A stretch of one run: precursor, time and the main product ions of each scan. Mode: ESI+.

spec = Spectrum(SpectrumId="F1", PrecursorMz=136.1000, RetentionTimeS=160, peak_list=[(73.0646, 100), (89.0595, 21), (74.0679, 13), (72.9370, 9), (90.9475, 7), (118.0316, 7), (74.9526, 6), (56.9424, 6), (118.9423, 5), (81.0697, 4), (59.0493, 4), (75.0260, 4), (92.0523, 3), (95.0854, 3), (90.0629, 3), (91.0538, 3), (117.0908, 3), (100.9318, 2), (93.0697, 2), (109.0646, 1), (107.0490, 1), (99.9350, 1)])

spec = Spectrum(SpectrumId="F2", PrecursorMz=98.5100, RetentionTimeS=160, peak_list=[(56.9650, 100), (81.0698, 97), (70.0125, 51), (61.0074, 33), (72.9370, 27), (79.0541, 21), (71.0490, 20), (79.0178, 17), (87.0038, 16), (88.0039, 15), (77.9987, 14), (90.9476, 9), (78.9987, 7), (70.9805, 4), (70.0651, 3), (55.0545, 2), (83.9965, 2), (68.9934, 2), (57.0335, 2), (82.9965, 2), (71.9401, 2), (77.0205, 2)])

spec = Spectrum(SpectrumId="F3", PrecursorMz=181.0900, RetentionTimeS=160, peak_list=[(137.0595, 100), (151.0750, 33), (119.0489, 21), (145.9295, 21), (163.9397, 20), (111.9681, 15), (105.0333, 10), (149.0233, 9), (139.9631, 9), (91.0541, 8), (140.9616, 6), (131.0491, 6), (96.9718, 6), (105.9347, 5), (138.0630, 5), (55.9345, 5), (140.9509, 5), (112.9666, 5), (153.0545, 5), (95.9733, 5), (73.9448, 5), (117.9345, 5)])

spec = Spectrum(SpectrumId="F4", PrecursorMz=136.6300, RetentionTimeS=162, peak_list=[(74.0680, 100), (118.0317, 70), (73.0647, 56), (72.9370, 44), (81.0697, 42), (92.0524, 35), (90.9476, 34), (75.0259, 34), (95.0853, 27), (56.9425, 27), (74.9527, 26), (91.0540, 25), (118.9424, 22), (90.0629, 17), (109.0646, 13), (93.0696, 13), (89.0594, 12), (67.0539, 6), (74.0417, 5), (95.0486, 5), (79.0538, 4), (122.0356, 4)])

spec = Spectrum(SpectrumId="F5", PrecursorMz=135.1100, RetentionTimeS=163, peak_list=[(73.0647, 100), (89.0596, 23), (74.0680, 3), (118.0317, 3), (59.0492, 2), (117.0910, 2), (75.0259, 2), (55.0545, 1)])

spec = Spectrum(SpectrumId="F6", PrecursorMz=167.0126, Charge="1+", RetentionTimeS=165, peak_list=[(84.9596, 100), (73.0647, 25), (59.0493, 10), (105.9629, 10), (124.9562, 9), (142.9666, 8), (126.9719, 8), (149.0232, 7), (149.0449, 7), (125.9861, 6), (111.0203, 6), (131.9297, 6), (108.9612, 5), (107.0851, 5), (79.0542, 4), (107.0490, 4), (105.0334, 4), (113.9403, 4), (125.9641, 4), (135.0440, 4), (121.1011, 3), (85.9452, 3)])

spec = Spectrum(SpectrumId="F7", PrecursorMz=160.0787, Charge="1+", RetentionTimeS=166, peak_list=[(113.9635, 100), (118.0317, 33), (97.9686, 26), (75.0260, 21), (92.0524, 18), (72.9370, 15), (141.9585, 13), (133.0646, 9), (56.9424, 8), (101.9496, 7), (127.9791, 7), (136.0423, 6), (74.0418, 4), (117.0701, 3), (114.9650, 2), (114.0912, 2), (131.9741, 2), (95.0851, 2), (55.9345, 2), (96.9607, 2), (90.9474, 2), (101.0596, 2)])

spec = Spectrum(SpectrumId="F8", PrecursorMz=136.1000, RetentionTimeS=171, peak_list=[(73.0647, 100), (89.0596, 22), (74.0680, 14), (72.9370, 11), (90.9476, 8), (118.0317, 7), (74.9527, 7), (56.9424, 5), (118.9426, 5), (75.0259, 4), (81.0697, 4), (92.0525, 4), (90.9669, 4), (59.0493, 3), (91.0540, 3), (90.0628, 3), (109.0647, 2), (117.0909, 2), (95.0853, 2), (55.9345, 2), (100.9320, 2), (93.0697, 2)])

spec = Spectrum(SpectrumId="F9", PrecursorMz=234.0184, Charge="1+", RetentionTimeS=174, peak_list=[(217.1069, 100), (173.0807, 58), (155.0701, 41), (111.0440, 23), (189.0206, 23), (100.1120, 12), (163.0050, 9), (207.0308, 9), (199.0963, 8), (83.0489, 7), (144.9946, 6), (218.1110, 5), (117.9710, 5), (101.0597, 5), (194.9411, 5), (72.9369, 3), (116.9630, 3), (175.9761, 3), (163.9762, 2), (111.1166, 2), (217.1954, 2), (100.9680, 2)])

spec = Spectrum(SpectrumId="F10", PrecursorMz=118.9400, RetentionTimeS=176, peak_list=[(91.0541, 100), (75.0260, 14), (76.0254, 12), (77.0227, 12), (72.9370, 11), (56.9424, 10), (115.9639, 10), (102.0130, 8), (88.0042, 7), (58.0652, 4), (77.0051, 4), (70.0125, 4), (118.9429, 4), (72.0807, 3), (76.0292, 3), (90.9474, 3), (92.0526, 3), (83.9297, 3), (100.9566, 2), (92.0577, 2), (78.9968, 2), (102.0365, 2)])

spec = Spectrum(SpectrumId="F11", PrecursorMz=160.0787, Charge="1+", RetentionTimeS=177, peak_list=[(113.9635, 100), (118.0317, 28), (97.9686, 21), (75.0260, 19), (92.0525, 16), (72.9370, 13), (141.9585, 12), (133.0645, 7), (127.9790, 7), (56.9424, 6), (136.0422, 5), (74.0420, 3), (101.9500, 3), (131.9738, 2), (128.9505, 2), (90.9476, 2), (114.0912, 2), (114.9650, 2), (74.9526, 2), (55.9344, 2), (72.0443, 2), (93.0364, 2)])

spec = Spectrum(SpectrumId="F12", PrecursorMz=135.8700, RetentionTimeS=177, peak_list=[(73.0647, 100), (89.0595, 24), (74.0679, 9), (118.0317, 6), (117.0903, 2), (56.9422, 2), (72.9369, 2), (74.9523, 2), (118.9426, 2), (91.0541, 1), (75.0258, 1), (59.0493, 1), (64.0271, 1)])

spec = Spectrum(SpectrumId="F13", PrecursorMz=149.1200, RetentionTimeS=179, peak_list=[(73.0647, 100), (59.0493, 55), (121.0283, 24), (132.0032, 21), (130.9661, 15), (89.9398, 10), (105.0329, 7), (131.9296, 6), (104.0084, 6), (122.0188, 6), (112.9554, 4), (90.9029, 4), (113.9404, 3), (65.0384, 2), (93.0333, 2), (84.9593, 2), (96.0326, 2), (74.0680, 2), (71.9291, 2), (72.9368, 2), (122.0312, 1), (132.1012, 1)])

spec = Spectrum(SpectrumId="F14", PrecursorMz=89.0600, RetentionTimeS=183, peak_list=[(61.0285, 100), (56.9648, 13), (72.0441, 11), (70.0649, 10), (89.0592, 3)])

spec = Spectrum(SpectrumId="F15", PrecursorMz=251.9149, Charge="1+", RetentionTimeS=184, peak_list=[(120.0567, 100), (130.9664, 83), (149.0232, 66), (113.9634, 20), (163.0752, 15), (150.0258, 13), (152.0464, 12), (154.9659, 11), (59.0492, 11), (185.2354, 10), (98.9837, 8), (173.8446, 7), (100.9335, 7), (60.9570, 6), (54.0609, 4), (52.8926, 4)])

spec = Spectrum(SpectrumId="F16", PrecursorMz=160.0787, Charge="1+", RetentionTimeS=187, peak_list=[(113.9635, 100), (118.0317, 28), (97.9686, 23), (75.0260, 18), (92.0524, 16), (72.9370, 13), (141.9584, 11), (133.0645, 9), (127.9791, 8), (56.9424, 7), (136.0421, 5), (74.0420, 4), (114.9648, 3), (117.0695, 2), (95.0853, 2), (131.9742, 2), (90.9474, 2), (96.9608, 2), (101.9498, 2), (114.0912, 2), (93.0364, 2), (55.9345, 2)])

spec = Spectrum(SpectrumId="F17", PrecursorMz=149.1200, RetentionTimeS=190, peak_list=[(73.0647, 100), (59.0493, 53), (121.0283, 24), (132.0034, 17), (130.9663, 14), (105.0331, 9), (89.9399, 8), (104.0086, 5), (74.0679, 4), (122.0193, 4), (113.9634, 4), (87.0438, 3), (112.9553, 3), (93.0333, 3), (65.0384, 3), (113.9403, 3), (96.0328, 3), (131.0493, 3), (131.9296, 3), (122.0317, 2), (93.0697, 2), (72.9369, 1)])

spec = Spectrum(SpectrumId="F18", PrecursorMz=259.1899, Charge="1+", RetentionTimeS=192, peak_list=[(136.9213, 100), (177.9476, 66), (179.0701, 58), (154.9320, 56), (195.9586, 33), (172.9424, 12), (123.0439, 8), (244.8804, 8), (168.9477, 8), (111.0439, 7), (128.0056, 7), (113.9632, 7), (83.0494, 6), (194.9404, 6), (191.0580, 6), (142.0797, 6)])

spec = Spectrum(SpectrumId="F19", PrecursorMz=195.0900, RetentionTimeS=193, peak_list=[(81.0334, 100), (153.0543, 43), (109.0283, 30), (163.0750, 25), (149.0596, 21), (177.0907, 16), (125.0596, 15), (177.1636, 12), (89.0595, 10), (113.9634, 7), (109.9584, 7), (127.0389, 6), (113.9403, 6), (154.9671, 6), (163.0385, 5), (85.0284, 5), (71.0491, 4), (135.0437, 4), (107.0490, 4), (69.0333, 4), (126.9721, 3), (95.0852, 3)])

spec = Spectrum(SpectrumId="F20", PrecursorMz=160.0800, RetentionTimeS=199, peak_list=[(113.9635, 100), (118.0316, 29), (97.9686, 25), (75.0260, 19), (92.0524, 15), (72.9370, 14), (141.9583, 12), (133.0645, 8), (127.9788, 7), (56.9424, 6), (136.0423, 5), (74.0419, 4), (101.0597, 3), (55.9346, 2), (96.9608, 2), (128.9504, 2), (117.0702, 2), (90.9475, 2), (114.9655, 2), (131.9741, 2), (93.0364, 2), (95.0852, 1)])

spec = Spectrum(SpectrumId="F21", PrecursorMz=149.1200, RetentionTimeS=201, peak_list=[(73.0646, 100), (59.0493, 56), (121.0280, 19), (132.0033, 18), (130.9662, 15), (89.9397, 8), (105.0331, 6), (104.0081, 5), (143.8570, 5), (122.0187, 5), (131.9293, 5), (84.9593, 4), (87.0436, 2), (74.0677, 2), (113.9631, 2), (113.9398, 2), (65.0384, 2), (131.0486, 2), (142.1819, 2), (112.9554, 2), (138.9507, 2), (74.9190, 1)])

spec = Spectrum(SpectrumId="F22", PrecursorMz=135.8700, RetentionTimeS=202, peak_list=[(73.0647, 100), (89.0595, 23), (74.0680, 7), (118.0315, 5), (72.9369, 4), (56.9422, 3), (59.0492, 3), (74.9527, 2), (117.0907, 1), (75.0259, 1), (92.0528, 1)])

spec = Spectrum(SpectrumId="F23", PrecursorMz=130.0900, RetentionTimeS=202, peak_list=[(84.0807, 100), (130.0861, 62), (75.0260, 15), (73.0647, 10), (113.9634, 5), (88.1120, 5), (88.0756, 5), (85.0840, 5), (113.0231, 4), (71.0492, 4), (89.0596, 4), (69.0698, 4), (84.0442, 3), (55.0544, 3), (83.0854, 3), (85.0283, 3), (70.9418, 2), (85.0647, 2), (67.0542, 2), (93.0363, 2), (113.0593, 1), (59.0493, 1)])

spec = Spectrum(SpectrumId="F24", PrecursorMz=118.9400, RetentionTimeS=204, peak_list=[(91.0541, 100), (75.0259, 20), (77.0227, 20), (115.9641, 13), (76.0254, 9), (77.0052, 9), (102.0128, 5), (72.9371, 5), (118.9427, 5), (88.0044, 4), (61.0073, 4), (56.9423, 4), (76.0294, 3), (70.0124, 3), (58.0654, 3), (74.9527, 2), (78.9984, 2), (56.9649, 2), (102.0369, 2), (59.0492, 2), (90.9476, 2), (63.9538, 2)])

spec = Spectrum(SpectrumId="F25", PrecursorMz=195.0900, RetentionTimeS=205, peak_list=[(81.0334, 100), (109.0283, 35), (163.0751, 21), (177.0907, 18), (177.1635, 11), (89.0596, 10), (154.9668, 9), (113.9635, 9), (113.9403, 9), (127.0387, 8), (165.0547, 7), (85.0282, 7), (163.0388, 7), (153.0542, 6), (109.9583, 6), (135.0441, 6), (126.9717, 5), (82.0366, 5), (131.9509, 5), (151.0393, 5), (71.0492, 4), (108.9611, 4)])

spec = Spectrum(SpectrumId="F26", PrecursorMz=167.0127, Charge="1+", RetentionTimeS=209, peak_list=[(84.9596, 100), (73.0647, 32), (105.9628, 12), (59.0491, 12), (124.9560, 10), (142.9667, 10), (149.0446, 9), (111.0204, 5), (149.0230, 5), (107.0490, 5), (135.0437, 5), (108.9613, 4), (81.9972, 4), (126.9719, 4), (125.9858, 4), (107.0853, 4), (79.0540, 3), (149.0590, 3), (105.0335, 3), (79.8798, 3), (125.9640, 3), (121.1004, 3)])

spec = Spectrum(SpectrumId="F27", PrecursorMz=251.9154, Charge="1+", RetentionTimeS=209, peak_list=[(120.0569, 100), (130.9664, 78), (149.0235, 64), (113.9635, 38), (163.0752, 21), (154.9667, 18), (194.9409, 10), (112.9558, 10), (152.0471, 9), (59.0493, 8), (121.0601, 7), (150.0262, 7), (105.0338, 6), (148.9766, 6), (130.0079, 6), (101.0598, 6), (139.0385, 6), (177.0545, 5), (245.0353, 5), (85.0070, 4), (61.9072, 3), (62.9562, 3)])

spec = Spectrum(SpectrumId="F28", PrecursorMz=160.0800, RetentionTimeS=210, peak_list=[(113.9635, 100), (118.0317, 34), (115.1542, 24), (75.0260, 22), (97.9686, 20), (92.0524, 17), (72.9370, 14), (141.9583, 12), (133.0645, 9), (56.9423, 8), (127.9791, 7), (136.0422, 6), (105.0693, 3), (115.1469, 3), (98.9176, 3), (106.1196, 3), (97.0327, 3), (120.1092, 3), (96.1132, 3), (118.8427, 3), (92.9167, 3), (106.1266, 3)])

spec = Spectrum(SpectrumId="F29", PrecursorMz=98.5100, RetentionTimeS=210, peak_list=[(81.0697, 100), (56.9650, 86), (70.0125, 39), (61.0074, 32), (79.0540, 26), (72.9370, 21), (71.0490, 18), (77.9986, 15), (79.0176, 13), (88.0040, 9), (87.0039, 9), (90.9473, 8), (70.9802, 7), (78.9983, 3), (55.0543, 3), (70.0649, 2), (77.0203, 2), (60.9864, 2), (80.9923, 1), (74.9372, 1), (68.9931, 1), (85.0062, 1)])

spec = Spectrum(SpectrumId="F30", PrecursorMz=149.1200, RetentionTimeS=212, peak_list=[(73.0647, 100), (59.0493, 53), (121.0283, 23), (130.9663, 20), (132.0035, 19), (89.9398, 12), (105.0332, 7), (104.0085, 7), (131.9296, 5), (122.0192, 5), (84.9594, 4), (113.9404, 4), (87.0437, 4), (74.0679, 4), (93.0696, 4), (112.9558, 3), (113.9633, 3), (131.0490, 3), (93.0332, 3), (107.9502, 3), (72.9369, 3), (65.0385, 2)])

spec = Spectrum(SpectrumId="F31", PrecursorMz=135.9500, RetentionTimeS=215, peak_list=[(73.0647, 100), (89.0595, 22), (74.0679, 8), (118.0317, 7), (117.0906, 2), (72.9368, 2), (91.0540, 2), (92.0523, 2), (122.0359, 2), (75.0259, 1), (56.9422, 1)])

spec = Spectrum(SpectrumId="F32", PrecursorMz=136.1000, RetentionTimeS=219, peak_list=[(73.0647, 100), (89.0595, 22), (74.0680, 12), (118.0316, 9), (122.0360, 9), (72.9371, 4), (75.0259, 4), (92.0524, 4), (90.9477, 4), (81.0698, 3), (59.0493, 3), (91.0542, 3), (74.9526, 3), (90.0633, 3), (56.9424, 2), (117.0907, 2), (95.0855, 2), (118.9426, 2), (94.0412, 2), (79.0542, 2)])

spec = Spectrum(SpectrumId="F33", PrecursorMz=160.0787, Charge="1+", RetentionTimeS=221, peak_list=[(113.9635, 100), (118.0317, 35), (97.9686, 23), (75.0260, 23), (92.0525, 16), (141.9584, 13), (72.9370, 13), (133.0646, 11), (56.9424, 7), (136.0424, 6), (127.9790, 6), (74.0418, 5), (128.0123, 4), (128.9505, 3), (55.9344, 2), (96.9607, 2), (114.9658, 2), (114.0912, 2), (101.0594, 2), (93.0362, 2), (131.9742, 2), (117.0708, 2)])

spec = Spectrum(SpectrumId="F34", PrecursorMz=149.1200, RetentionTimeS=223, peak_list=[(73.0648, 100), (59.0494, 54), (121.0284, 27), (132.0036, 14), (130.9663, 12), (89.9399, 8), (105.0332, 7), (104.0085, 6), (96.0330, 6), (122.0190, 4), (131.9294, 4), (74.0679, 4), (93.0334, 3), (87.0438, 3), (113.9634, 3), (65.0385, 3), (113.9402, 3), (112.9555, 2), (131.0490, 1), (60.0525, 1), (122.0596, 1), (84.9595, 1)])

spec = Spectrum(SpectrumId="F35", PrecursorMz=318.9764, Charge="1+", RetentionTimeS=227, peak_list=[(189.9711, 100), (201.9561, 89), (95.0127, 58), (135.9604, 47), (233.9606, 45), (184.9533, 41), (140.9633, 39), (177.9713, 30), (183.9451, 27), (251.9727, 24), (157.0493, 20), (122.9527, 13), (153.9713, 12), (161.9765, 12), (197.9614, 10), (55.9346, 10), (72.9371, 9), (278.9589, 7), (183.9590, 6), (215.9729, 6), (162.1194, 5), (114.9229, 5)])

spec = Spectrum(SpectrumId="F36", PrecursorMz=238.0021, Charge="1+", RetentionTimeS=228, peak_list=[(150.9703, 100), (168.9807, 72), (163.0747, 34), (105.0333, 31), (136.9212, 25), (95.0125, 25), (115.9645, 19), (186.9920, 19), (56.9650, 16), (154.9322, 16), (117.9593, 15), (59.0495, 13), (177.9481, 7), (84.9594, 6), (196.9754, 5), (221.0812, 5), (172.9433, 5), (151.9744, 4), (81.0333, 4), (181.0473, 4), (50.0231, 4), (113.9635, 4)])

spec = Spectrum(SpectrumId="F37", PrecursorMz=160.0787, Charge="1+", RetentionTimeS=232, peak_list=[(113.9635, 100), (118.0317, 40), (75.0260, 27), (92.0524, 23), (97.9686, 23), (141.9584, 13), (133.0646, 12), (72.9370, 12), (136.0421, 10), (56.9424, 7), (127.9791, 6), (74.0418, 5), (131.9741, 3), (95.0853, 3), (101.0594, 3), (114.0912, 3), (93.0364, 3), (114.9654, 3), (117.0703, 2), (55.9345, 2), (96.9608, 2), (128.9503, 2)])

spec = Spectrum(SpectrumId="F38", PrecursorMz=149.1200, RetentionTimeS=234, peak_list=[(73.0646, 100), (59.0492, 55), (121.0281, 28), (132.0032, 16), (130.9658, 15), (143.8642, 13), (89.9397, 9), (105.0328, 8), (143.8493, 5), (135.8270, 4), (122.0186, 4), (84.9594, 4), (104.0081, 4), (74.9172, 4), (113.9400, 4), (112.9554, 4), (138.9513, 3), (138.9630, 3), (74.0679, 3)])

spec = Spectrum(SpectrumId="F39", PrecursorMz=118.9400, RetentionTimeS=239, peak_list=[(91.0540, 100), (75.0258, 29), (77.0228, 19), (115.9641, 11), (77.0052, 10), (88.0040, 9), (76.0253, 9), (56.9648, 5), (72.9369, 4), (102.0129, 4), (76.0293, 4), (92.0576, 3), (78.9988, 3), (95.0158, 3), (58.0651, 3), (57.0699, 2), (92.0525, 2), (79.0213, 2), (55.0544, 2)])

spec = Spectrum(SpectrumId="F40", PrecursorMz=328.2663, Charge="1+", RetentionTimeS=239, peak_list=[(75.0260, 100), (98.9841, 78), (117.0727, 16), (286.2189, 12), (93.0366, 6), (103.0388, 5), (212.9737, 5), (89.0415, 3), (79.9252, 2), (56.9584, 2)])

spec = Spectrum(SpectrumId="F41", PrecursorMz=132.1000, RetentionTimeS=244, peak_list=[(72.9370, 100), (113.9636, 76), (75.0260, 36), (115.9640, 28), (73.0647, 20), (117.9593, 19), (88.0040, 15), (87.0438, 14), (105.0695, 12), (78.9989, 10), (90.9473, 7), (91.0539, 7), (85.0837, 7), (89.0016, 7), (71.0490, 5), (98.9611, 5), (79.9965, 3), (86.0600, 2), (86.0962, 2), (60.0444, 2), (84.0802, 2), (70.0124, 2)])

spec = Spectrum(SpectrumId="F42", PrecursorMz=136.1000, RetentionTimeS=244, peak_list=[(73.0646, 100), (89.0595, 23), (74.0680, 14), (118.0316, 9), (72.9370, 8), (90.9475, 6), (74.9527, 6), (56.9424, 6), (75.0259, 6), (118.9423, 5), (81.0697, 5), (92.0523, 5), (95.0854, 4), (59.0492, 3), (90.0629, 3), (91.0540, 3), (117.0907, 3), (109.0647, 2), (93.0696, 2), (107.0487, 2), (74.0420, 2), (100.9317, 1)])

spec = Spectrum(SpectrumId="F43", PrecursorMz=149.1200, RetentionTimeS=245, peak_list=[(73.0647, 100), (59.0493, 54), (121.0282, 28), (132.0034, 22), (130.9661, 20), (89.9398, 14), (105.0333, 8), (104.0086, 7), (122.0190, 6), (113.9399, 5), (131.9295, 4), (74.0680, 4), (84.9594, 4), (65.0384, 4), (113.9634, 3), (131.0489, 3), (112.9555, 3), (93.0334, 3), (96.0329, 2), (72.9371, 2), (71.9292, 2), (107.9500, 1)])

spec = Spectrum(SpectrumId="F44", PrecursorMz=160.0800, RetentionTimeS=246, peak_list=[(113.9635, 100), (118.0317, 31), (97.9686, 27), (75.0260, 21), (92.0524, 18), (72.9370, 14), (141.9584, 12), (133.0647, 9), (56.9424, 7), (127.9789, 7), (136.0423, 6), (74.0420, 5), (114.9665, 3), (96.9608, 2), (117.0702, 2), (55.9345, 2), (90.9475, 2), (131.9741, 2), (101.0596, 2), (114.0912, 2), (95.0852, 2), (160.0777, 2)])

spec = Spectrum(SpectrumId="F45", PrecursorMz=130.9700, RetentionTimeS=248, peak_list=[(84.0806, 100), (72.9370, 39), (113.9635, 34), (75.0259, 26), (115.9638, 15), (73.0647, 14), (85.0839, 10), (88.0042, 8), (78.9987, 5), (88.0756, 5), (89.0594, 3), (88.1117, 3), (93.0363, 3), (90.9473, 3), (85.0645, 3), (84.0441, 3), (71.0490, 3), (127.9790, 2), (67.0542, 1), (89.0414, 1), (71.9400, 1), (85.0281, 1)])

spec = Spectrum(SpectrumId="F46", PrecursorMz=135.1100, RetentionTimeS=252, peak_list=[(73.0646, 100), (89.0595, 19), (89.8799, 4), (67.8992, 4), (74.9201, 4), (68.9996, 3), (74.0678, 3), (118.0316, 2), (89.8845, 2), (59.0492, 1), (132.9924, 1), (117.0904, 1)])

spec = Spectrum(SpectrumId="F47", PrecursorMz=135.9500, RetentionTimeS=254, peak_list=[(73.0647, 100), (89.0595, 23), (74.0678, 7), (118.0318, 6), (72.9368, 5), (75.0258, 2), (74.9525, 2), (56.9423, 2), (92.0523, 2), (90.9471, 1), (55.0543, 1), (59.0493, 1), (90.0625, 1)])

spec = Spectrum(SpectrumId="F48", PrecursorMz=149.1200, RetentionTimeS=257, peak_list=[(73.0647, 100), (59.0493, 53), (121.0283, 23), (132.0034, 18), (130.9664, 13), (89.9398, 11), (105.0334, 7), (122.0189, 7), (104.0084, 6), (74.0678, 4), (112.9555, 4), (113.9633, 4), (113.9401, 3), (65.0385, 3), (72.9369, 3), (87.0436, 3), (93.0331, 3), (96.0328, 3), (84.9593, 2), (80.9923, 1), (60.0525, 1), (122.0312, 1)])

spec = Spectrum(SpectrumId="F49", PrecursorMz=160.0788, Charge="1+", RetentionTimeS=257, peak_list=[(113.9635, 100), (118.0317, 30), (97.9686, 23), (75.0260, 18), (92.0524, 18), (141.9584, 13), (72.9370, 12), (133.0645, 9), (56.9424, 7), (127.9791, 6), (136.0424, 5), (74.0419, 3), (114.9652, 3), (131.9740, 3), (128.9506, 2), (55.9344, 2), (96.9605, 2), (117.0703, 2), (101.0595, 2), (90.9475, 2), (95.0852, 2), (160.0775, 2)])

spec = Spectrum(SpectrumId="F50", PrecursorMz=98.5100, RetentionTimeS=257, peak_list=[(81.0698, 100), (56.9650, 91), (70.0125, 44), (61.0073, 30), (72.9369, 30), (79.0540, 27), (71.0490, 19), (79.0176, 10), (87.0039, 9), (77.9986, 8), (88.0041, 7), (90.9475, 5), (70.9803, 4), (70.0648, 3)])

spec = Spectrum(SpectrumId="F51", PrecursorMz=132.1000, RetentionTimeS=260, peak_list=[(72.9371, 100), (113.9636, 74), (75.0260, 37), (73.0647, 21), (115.9640, 19), (87.0440, 14), (105.0697, 11), (88.0041, 9), (90.9474, 9), (85.0839, 8), (91.0541, 8), (117.9594, 6), (89.0018, 6), (78.9989, 5), (127.9790, 3), (79.9965, 3), (93.0367, 2), (86.0600, 2), (71.0490, 2), (73.9373, 2), (86.9527, 2), (59.0493, 2)])

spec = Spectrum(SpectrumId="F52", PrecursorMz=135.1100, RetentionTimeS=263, peak_list=[(73.0647, 100), (89.0596, 23), (74.0680, 4), (59.0493, 3), (117.0909, 3), (118.0318, 3), (75.0260, 2), (107.0489, 2), (92.0526, 1)])

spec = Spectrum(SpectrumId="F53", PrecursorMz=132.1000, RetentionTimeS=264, peak_list=[(72.9370, 100), (113.9634, 74), (75.0258, 31), (115.9638, 28), (115.1566, 20), (73.0646, 13), (117.9592, 10), (88.0040, 8), (70.0036, 8), (115.1497, 6), (105.0690, 6), (87.0436, 6), (90.9473, 5), (78.9988, 5), (85.0841, 4), (68.8826, 4), (68.8788, 4)])

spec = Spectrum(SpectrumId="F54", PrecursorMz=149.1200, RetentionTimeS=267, peak_list=[(73.0647, 100), (59.0493, 52), (132.0035, 21), (121.0282, 21), (130.9662, 16), (143.8597, 9), (143.8724, 8), (104.0085, 8), (105.0332, 8), (89.9395, 7), (138.9712, 4), (59.9411, 4), (74.9195, 4), (122.0187, 4), (138.9820, 3), (132.8295, 3), (135.8483, 3), (74.0679, 3), (59.9384, 3)])

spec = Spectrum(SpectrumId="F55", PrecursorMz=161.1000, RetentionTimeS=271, peak_list=[(84.9597, 100), (161.0960, 81), (118.0318, 77), (113.9636, 75), (133.0647, 66), (75.0260, 47), (92.0526, 34), (99.9692, 26), (97.9688, 22), (98.9612, 18), (114.9657, 17), (101.0597, 15), (125.9864, 15), (117.9795, 13), (72.9370, 13), (136.0424, 12), (74.0418, 11), (117.0702, 10), (114.9560, 9), (56.9423, 9), (115.9638, 8), (141.9586, 7)])

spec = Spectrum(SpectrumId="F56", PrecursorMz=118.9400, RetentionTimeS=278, peak_list=[(91.0541, 100), (75.0259, 24), (77.0228, 23), (115.9640, 15), (76.0254, 12), (102.0129, 9), (118.9425, 9), (88.0043, 5), (56.9423, 5), (72.9370, 4), (58.0652, 4), (77.0051, 4), (56.9649, 4), (76.0293, 4), (101.9401, 3), (100.1119, 3), (90.9476, 3), (92.0525, 3), (78.9985, 3), (70.0125, 3), (67.0123, 2), (61.0074, 2)])

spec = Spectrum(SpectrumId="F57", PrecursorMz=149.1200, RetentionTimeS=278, peak_list=[(73.0647, 100), (59.0493, 48), (121.0283, 24), (132.0034, 20), (130.9662, 19), (89.9397, 11), (105.0331, 8), (122.0188, 8), (104.0085, 7), (113.9400, 4), (74.0678, 4), (113.9633, 3), (93.0333, 3), (87.0437, 3), (112.9556, 3), (131.0489, 3), (131.9294, 3), (84.9594, 2), (72.9369, 2), (65.0385, 2), (91.0540, 2), (122.0317, 2)])

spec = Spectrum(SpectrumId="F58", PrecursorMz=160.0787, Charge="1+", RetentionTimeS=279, peak_list=[(113.9636, 100), (118.0317, 29), (97.9687, 23), (75.0260, 18), (72.9370, 15), (92.0525, 15), (141.9585, 12), (133.0647, 9), (56.9424, 7), (127.9792, 7), (136.0423, 5), (74.0420, 4), (96.9609, 3), (114.9663, 3), (55.9347, 2), (128.9511, 2), (90.9474, 2), (117.0707, 2), (131.9741, 2), (117.9347, 2), (95.0852, 2), (93.0366, 2)])

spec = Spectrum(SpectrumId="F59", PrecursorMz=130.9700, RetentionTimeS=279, peak_list=[(84.0806, 100), (72.9370, 47), (113.9634, 47), (75.0260, 30), (73.0647, 19), (115.9638, 17), (88.0039, 8), (85.0838, 8), (78.9987, 7), (88.0753, 5), (88.1119, 5), (84.0440, 4), (89.0595, 4), (93.0363, 3), (127.9791, 2), (85.0645, 2), (90.9475, 2), (71.9400, 2), (67.0541, 2), (71.0490, 1), (70.9414, 1), (98.9611, 1)])

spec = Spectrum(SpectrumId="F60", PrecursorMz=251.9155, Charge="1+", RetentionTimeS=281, peak_list=[(120.0567, 100), (149.0230, 94), (130.9661, 73), (113.9634, 26), (163.0754, 23), (59.0492, 19), (101.0595, 17), (154.9673, 10), (194.9406, 9), (152.0463, 9), (105.0335, 9), (150.0265, 8), (112.9554, 7), (121.0602, 7), (227.1262, 5), (196.1624, 5), (65.9912, 4)])

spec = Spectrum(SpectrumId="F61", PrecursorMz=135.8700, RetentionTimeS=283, peak_list=[(73.0647, 100), (89.0596, 21), (74.0680, 8), (118.0318, 6), (75.0258, 5), (117.0907, 2), (92.0526, 1), (74.9527, 1), (90.0629, 1), (56.9422, 1), (59.0491, 1)])

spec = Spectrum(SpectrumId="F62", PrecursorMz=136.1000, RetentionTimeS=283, peak_list=[(73.0647, 100), (89.0595, 21), (74.0680, 13), (72.9370, 13), (90.9476, 11), (118.9424, 8), (74.9527, 8), (56.9424, 7), (118.0317, 7), (81.0698, 4), (75.0261, 4), (92.0523, 4), (59.0493, 3), (91.0541, 3), (95.0854, 3), (117.0909, 2), (90.0631, 2), (100.9319, 2), (55.9346, 2), (109.0648, 2), (93.0698, 2), (99.9350, 1)])

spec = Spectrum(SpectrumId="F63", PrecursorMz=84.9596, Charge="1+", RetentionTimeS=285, peak_list=[(67.0165, 100), (56.9648, 52), (84.9595, 38), (67.0541, 34), (63.9405, 19)])

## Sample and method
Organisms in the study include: Bacteria, Fungi
MS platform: Q Exactive Plus
This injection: method: reverse phase LC-MS/MS, Q Exactive Plus; extract: 50% methanol soak; material: wood shavings extract
Study: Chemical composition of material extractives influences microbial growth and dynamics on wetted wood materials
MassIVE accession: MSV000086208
